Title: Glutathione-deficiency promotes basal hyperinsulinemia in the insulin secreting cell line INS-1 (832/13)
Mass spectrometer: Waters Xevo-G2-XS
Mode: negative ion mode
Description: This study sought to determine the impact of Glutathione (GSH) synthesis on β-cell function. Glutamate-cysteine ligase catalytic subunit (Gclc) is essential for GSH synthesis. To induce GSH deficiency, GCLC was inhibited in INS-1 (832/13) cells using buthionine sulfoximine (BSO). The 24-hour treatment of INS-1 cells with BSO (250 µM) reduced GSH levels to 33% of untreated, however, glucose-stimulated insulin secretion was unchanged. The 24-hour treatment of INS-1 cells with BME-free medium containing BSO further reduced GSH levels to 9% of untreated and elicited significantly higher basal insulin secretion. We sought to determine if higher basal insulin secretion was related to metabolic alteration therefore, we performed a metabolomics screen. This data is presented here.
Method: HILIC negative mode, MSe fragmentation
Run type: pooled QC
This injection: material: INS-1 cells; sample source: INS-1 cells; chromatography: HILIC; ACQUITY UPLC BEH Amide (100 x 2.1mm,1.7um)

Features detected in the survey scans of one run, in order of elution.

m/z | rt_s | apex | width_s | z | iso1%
119.016 | 325 | 3.8e3 | 6 | - | -
181.024 | 325 | 3.5e3 | 26 | - | -
385.098 | 325 | 3.4e3 | 5 | - | -
540.074 | 325 | 3.3e3 | 4 | - | -
174.955 | 325 | 2.8e3 | 8 | - | -
266.080 | 325 | 2.5e3 | 26 | - | -
207.063 | 325 | 2.4e3 | 18 | - | -
135.028 | 326 | 6.6e3 | 7 | - | -
400.111 | 326 | 6.6e3 | 5 | - | -
217.109 | 326 | 6.4e3 | 18 | - | -
123.029 | 326 | 3.9e3 | 10 | - | -
188.091 | 326 | 3.7e3 | 7 | - | -
502.208 | 326 | 3.6e3 | 4 | - | -
185.075 | 326 | 3.4e3 | 5 | - | -
501.202 | 326 | 3.2e3 | 6 | - | -
135.969 | 326 | 2.6e3 | 9 | - | -
273.107 | 326 | 2.6e3 | 7 | - | -
490.183 | 326 | 2.5e3 | 22 | - | -
676.312 | 326 | 2.4e3 | 4 | - | -
458.190 | 326 | 2.2e3 | 18 | - | -
201.025 | 327 | 1.0e4 | 36 | - | -
187.107 | 327 | 7.6e3 | 7 | - | -
179.054 | 327 | 4.4e3 | 4 | - | -
519.293 | 328 | 5.3e3 | 4 | - | -
288.063 | 328 | 3.0e3 | 7 | - | -
689.346 | 328 | 3.0e3 | 4 | - | -
313.082 | 328 | 2.7e3 | 6 | - | -
176.843 | 328 | 2.4e3 | 26 | - | -
364.059 | 329 | 9.3e3 | 7 | - | -
446.064 | 329 | 6.2e3 | 6 | - | -
304.040 | 329 | 4.7e3 | 8 | - | -
515.678 | 329 | 4.3e3 | 7 | 2 | 47
252.091 | 329 | 4.0e3 | 7 | - | -
271.100 | 329 | 3.3e3 | 4 | - | -
528.067 | 329 | 2.4e3 | 6 | - | -
311.095 | 329 | 2.2e3 | 5 | - | -
203.027 | 330 | 4.3e4 | 5 | - | -
378.130 | 330 | 2.6e4 | 7 | - | -
186.037 | 330 | 2.0e4 | 5 | - | -
74.023 | 330 | 1.8e4 | 5 | - | -
454.186 | 330 | 1.6e4 | 6 | - | -
423.097 | 330 | 1.2e4 | 5 | - | -
481.184 | 330 | 1.1e4 | 6 | - | -
140.032 | 330 | 9.9e3 | 5 | - | -
261.094 | 330 | 8.2e3 | 4 | - | -
514.669 | 330 | 4.5e3 | 6 | 2 | 57
176.007 | 330 | 4.1e3 | 5 | - | -
197.093 | 330 | 3.9e3 | 7 | - | -
298.103 | 330 | 3.7e3 | 5 | - | -
552.221 | 330 | 3.4e3 | 16 | - | -
295.130 | 330 | 3.3e3 | 16 | - | -
437.199 | 330 | 2.9e3 | 12 | - | -
122.064 | 330 | 2.6e3 | 12 | - | -
525.221 | 330 | 2.5e3 | 5 | 1 | 52
303.055 | 330 | 2.3e3 | 3 | - | -
187.096 | 331 | 3.1e4 | 4 | - | -
145.061 | 331 | 4.9e3 | 5 | - | -
501.665 | 331 | 4.1e3 | 6 | - | -
298.230 | 331 | 2.8e3 | 9 | - | -
146.967 | 332 | 5.5e4 | 5 | - | -
130.087 | 332 | 5.1e4 | 4 | 1 | 7
152.994 | 333 | 1.2e4 | 4 | - | -
78.957 | 333 | 5.8e3 | 5 | - | -
491.240 | 333 | 4.4e3 | 6 | - | -
462.087 | 333 | 2.6e3 | 6 | - | -
430.157 | 334 | 4.6e4 | 8 | 1 | 20
595.108 | 334 | 2.0e4 | 5 | - | -
218.009 | 334 | 1.9e4 | 6 | - | -
374.092 | 334 | 1.6e4 | 6 | 1 | 14
371.037 | 334 | 1.5e4 | 6 | - | -
562.164 | 334 | 1.2e4 | 7 | - | -
549.198 | 334 | 8.2e3 | 6 | - | -
546.138 | 334 | 8.0e3 | 6 | - | -
198.025 | 334 | 6.9e3 | 6 | - | -
79.956 | 334 | 6.7e3 | 5 | - | -
226.039 | 334 | 5.4e3 | 6 | - | -
156.012 | 334 | 4.3e3 | 12 | - | -
337.066 | 334 | 2.9e3 | 6 | - | -
344.021 | 334 | 2.9e3 | 4 | - | -
400.110 | 334 | 2.8e3 | 14 | - | -
281.106 | 335 | 6.3e4 | 17 | 1 | 13
345.078 | 335 | 6.0e4 | 4 | 1 | 13
251.097 | 335 | 3.2e4 | 23 | - | -
328.090 | 335 | 6.2e3 | 4 | - | -
360.137 | 336 | 2.5e4 | 5 | 1 | 17
359.140 | 336 | 5.9e3 | 5 | - | -
487.647 | 336 | 3.1e3 | 4 | 2 | 61
413.091 | 337 | 4.9e3 | 5 | - | -
401.208 | 337 | 4.2e3 | 4 | - | -
455.130 | 337 | 4.0e3 | 8 | - | -
135.969 | 337 | 2.2e3 | 6 | - | -
177.040 | 338 | 3.3e4 | 6 | 1 | 9
195.303 | 338 | 2.2e4 | 4 | - | -
336.091 | 338 | 1.7e4 | 4 | - | -
327.093 | 338 | 1.4e4 | 3 | - | -
129.018 | 338 | 5.4e3 | 5 | - | -
297.072 | 338 | 2.5e3 | 12 | - | -
159.028 | 338 | 2.4e3 | 6 | - | -
100.039 | 338 | 2.3e3 | 4 | - | -
172.957 | 339 | 3.5e4 | 8 | - | -
162.029 | 339 | 3.3e4 | 7 | 1 | 9
165.040 | 339 | 2.5e4 | 5 | - | -
154.946 | 339 | 2.0e4 | 8 | - | -
156.026 | 339 | 2.0e4 | 5 | - | -
171.037 | 339 | 1.5e4 | 3 | - | -
232.925 | 339 | 1.5e4 | 10 | - | -
518.099 | 339 | 8.9e3 | 6 | - | -
339.167 | 339 | 4.7e3 | 8 | - | -
366.165 | 339 | 4.0e3 | 8 | 1 | 27
310.111 | 339 | 4.0e3 | 5 | - | -
190.036 | 339 | 3.9e3 | 14 | - | -
173.956 | 339 | 3.7e3 | 8 | - | -
292.890 | 339 | 3.4e3 | 10 | - | -
410.203 | 339 | 3.1e3 | 9 | - | -
429.169 | 339 | 2.8e3 | 9 | - | -
298.107 | 339 | 2.2e3 | 6 | - | -
301.075 | 340 | 1.5e4 | 6 | - | -
357.137 | 340 | 7.5e3 | 5 | - | -
540.197 | 340 | 3.8e3 | 4 | - | -
567.193 | 340 | 3.6e3 | 15 | - | -
188.091 | 340 | 3.0e3 | 7 | - | -
437.206 | 340 | 2.9e3 | 9 | - | -
362.105 | 340 | 2.6e3 | 4 | - | -
297.078 | 340 | 2.4e3 | 8 | - | -
145.061 | 340 | 2.3e3 | 7 | - | -
419.182 | 341 | 2.3e4 | 3 | 1 | 17
418.184 | 341 | 5.1e3 | 9 | - | -
346.162 | 341 | 3.4e3 | 5 | - | -
400.118 | 341 | 2.7e3 | 6 | - | -
208.983 | 341 | 2.7e3 | 11 | - | -
326.123 | 341 | 2.5e3 | 36 | - | -
377.115 | 341 | 2.4e3 | 8 | - | -
131.045 | 341 | 2.3e3 | 4 | - | -
398.120 | 342 | 9.5e3 | 16 | - | -
496.159 | 342 | 4.9e3 | 18 | - | -
388.111 | 342 | 3.9e3 | 16 | - | -
164.071 | 342 | 3.4e3 | 23 | - | -
346.972 | 342 | 3.2e3 | 22 | - | -
174.955 | 342 | 2.8e3 | 14 | - | -
638.234 | 342 | 2.2e3 | 12 | 1 | 57
343.080 | 343 | 5.0e4 | 4 | - | -
447.206 | 343 | 1.3e4 | 4 | 1 | 21
160.061 | 343 | 3.0e3 | 9 | - | -
399.118 | 343 | 2.8e3 | 11 | - | -
371.036 | 344 | 4.3e4 | 5 | 1 | 9
427.100 | 344 | 1.9e4 | 8 | - | -
433.056 | 344 | 1.2e4 | 5 | - | -
392.165 | 344 | 6.1e3 | 7 | - | -
587.173 | 344 | 6.0e3 | 6 | - | -
383.076 | 344 | 4.9e3 | 7 | - | -
308.042 | 345 | 5.1e4 | 5 | - | -
546.139 | 345 | 1.9e4 | 6 | - | -
354.047 | 345 | 1.8e4 | 4 | - | -
79.956 | 345 | 1.7e4 | 4 | - | -
460.165 | 345 | 1.6e4 | 4 | - | -
136.006 | 345 | 1.4e4 | 4 | - | -
401.129 | 345 | 1.2e4 | 5 | - | -
187.999 | 345 | 1.2e4 | 4 | - | -
466.123 | 345 | 9.2e3 | 4 | 1 | 21
344.020 | 345 | 7.5e3 | 6 | - | -
80.964 | 345 | 6.5e3 | 4 | - | -
137.985 | 345 | 4.2e3 | 6 | - | -
509.104 | 345 | 2.8e3 | 4 | - | -
106.979 | 345 | 2.2e3 | 4 | - | -
535.179 | 346 | 4.2e4 | 3 | - | -
404.103 | 346 | 4.0e4 | 5 | 1 | 14
377.083 | 346 | 3.1e4 | 5 | - | -
579.205 | 346 | 2.0e4 | 4 | 1 | 25
306.081 | 346 | 6.5e3 | 14 | - | -
217.004 | 346 | 4.7e3 | 6 | - | -
380.086 | 346 | 2.2e3 | 11 | - | -
290.088 | 347 | 5.9e4 | 10 | - | -
253.087 | 347 | 3.4e4 | 5 | - | -
102.055 | 347 | 1.2e4 | 3 | - | -
173.080 | 347 | 8.5e3 | 4 | - | -
551.275 | 347 | 6.0e3 | 4 | - | -
1142.215 | 347 | 5.5e3 | 6 | 3 | 115
121.028 | 347 | 5.4e3 | 4 | - | -
184.060 | 347 | 4.4e3 | 4 | - | -
210.058 | 347 | 4.1e3 | 82 | - | -
409.121 | 347 | 3.9e3 | 5 | - | -
464.092 | 347 | 3.9e3 | 5 | - | -
283.263 | 347 | 3.7e3 | 12 | - | -
600.232 | 347 | 3.6e3 | 9 | - | -
178.841 | 347 | 3.5e3 | 28 | - | -
292.140 | 347 | 3.5e3 | 10 | - | -
235.074 | 347 | 3.1e3 | 22 | - | -
1047.059 | 347 | 3.0e3 | 4 | - | -
470.156 | 347 | 2.4e3 | 7 | - | -
259.129 | 348 | 3.8e3 | 5 | - | -
182.055 | 348 | 2.3e3 | 12 | - | -
361.114 | 350 | 1.7e4 | 3 | - | -
487.174 | 350 | 1.6e4 | 4 | 1 | 19
332.088 | 350 | 1.5e4 | 5 | 1 | 21
454.109 | 350 | 1.1e4 | 4 | - | -
528.203 | 350 | 6.7e3 | 4 | - | -
458.136 | 350 | 3.9e3 | 6 | - | -
365.138 | 350 | 3.8e3 | 8 | - | -
227.062 | 351 | 6.3e4 | 8 | 1 | 9
405.142 | 351 | 4.6e4 | 9 | 1 | 16
